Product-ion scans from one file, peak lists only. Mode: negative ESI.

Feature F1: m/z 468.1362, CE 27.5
STRONG: 61.988 | MEDIUM: 125.024 | WEAK: 306.070 289.073 177.020 167.036 165.020 137.025 126.028

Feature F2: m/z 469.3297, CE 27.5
STRONG: 469.333 | WEAK: 99.045 85.066 68.993 68.988

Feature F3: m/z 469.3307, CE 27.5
STRONG: 469.333 | WEAK: 85.066 69.090 69.085

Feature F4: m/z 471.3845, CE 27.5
STRONG: 471.386 | WEAK: 427.357 425.377 399.225 397.350 290.727 237.998 55.006

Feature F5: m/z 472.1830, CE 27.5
STRONG: 61.988

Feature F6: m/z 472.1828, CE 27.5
STRONG: 61.988 | WEAK: 69.009

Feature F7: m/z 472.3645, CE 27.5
STRONG: 331.436 310.150 245.212 115.555 115.547 71.310 58.779

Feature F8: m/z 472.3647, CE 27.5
STRONG: 442.534 353.979 242.200 117.976 95.055

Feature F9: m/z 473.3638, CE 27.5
STRONG: 473.364 | WEAK: 350.886 329.284 291.146 57.034

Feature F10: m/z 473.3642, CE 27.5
STRONG: 473.363 | WEAK: 391.686 329.726 152.995 126.915

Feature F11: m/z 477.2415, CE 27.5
STRONG: 335.170 171.077 140.921 117.893 115.040 78.901 62.997

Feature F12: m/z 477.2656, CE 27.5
STRONG: 477.266 433.275 78.959 | MEDIUM: 434.279 389.284 371.275 280.237 279.234 189.128 | WEAK: 415.263 373.254 239.145 171.006 152.996

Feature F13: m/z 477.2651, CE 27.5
STRONG: 477.265 281.249 | MEDIUM: 459.311 433.279 338.190 196.038 164.048 | WEAK: 389.277 375.254 214.049 165.056 138.069 137.061 78.959

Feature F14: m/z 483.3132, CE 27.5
STRONG: 483.313 | MEDIUM: 439.322 425.270 381.280 247.048 245.044 78.959 | WEAK: 465.300 426.275 255.224 254.222 253.217 246.047 152.996

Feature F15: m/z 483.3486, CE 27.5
STRONG: 483.346 439.400 337.097 291.703 238.106 226.148 203.091

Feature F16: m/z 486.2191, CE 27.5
STRONG: 61.988

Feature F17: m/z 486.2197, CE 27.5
STRONG: 61.988 | WEAK: 294.191 292.186 59.014

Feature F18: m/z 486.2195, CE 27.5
STRONG: 61.988 | MEDIUM: 59.014 | WEAK: 426.235 265.144 191.056 101.025 89.025 71.014

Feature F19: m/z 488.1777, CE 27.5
STRONG: 61.988 | MEDIUM: 210.122 209.118 | WEAK: 456.174 152.996 78.959 59.014

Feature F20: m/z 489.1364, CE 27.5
STRONG: 61.988 | WEAK: 89.025 59.014

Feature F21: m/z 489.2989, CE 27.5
STRONG: 489.299 | WEAK: 475.282 473.265 461.302 443.295 441.275 422.318 421.311 411.228 407.296 381.104

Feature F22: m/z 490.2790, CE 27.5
STRONG: 361.169 346.181 | MEDIUM: 490.277 362.172 360.142 330.185 329.178 135.046 63.962 | WEAK: 152.996 121.066 119.050 118.066 79.957

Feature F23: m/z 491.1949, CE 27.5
STRONG: 152.996 78.959 | MEDIUM: 491.195 433.236 96.970 69.081 | WEAK: 210.954 171.006 145.029 136.918

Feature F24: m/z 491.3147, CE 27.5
STRONG: 491.315 | WEAK: 463.322 423.328 96.860 81.948

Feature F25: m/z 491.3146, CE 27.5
STRONG: 491.315 | WEAK: 395.295 72.030 59.891

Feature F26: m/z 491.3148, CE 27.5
STRONG: 491.314 | MEDIUM: 315.233 | WEAK: 316.236 312.742 102.918 101.924 69.005 65.034 57.994

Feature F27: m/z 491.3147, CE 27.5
STRONG: 491.315 | WEAK: 147.022 142.818 96.131

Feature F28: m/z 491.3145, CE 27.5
STRONG: 491.314 | WEAK: 397.309 395.295 395.220 355.264 71.014 69.101 69.097

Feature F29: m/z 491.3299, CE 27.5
STRONG: 463.231 152.996 69.918 69.914 | MEDIUM: 330.397 170.983

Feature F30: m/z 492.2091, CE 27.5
STRONG: 61.988 | MEDIUM: 361.166 59.014 | WEAK: 448.192 433.247 283.108 270.174 268.165 152.072 122.061 101.024 89.025 78.959 71.014

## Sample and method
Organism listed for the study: Schisandra chinensis
Mass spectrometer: Q Exactive
Title: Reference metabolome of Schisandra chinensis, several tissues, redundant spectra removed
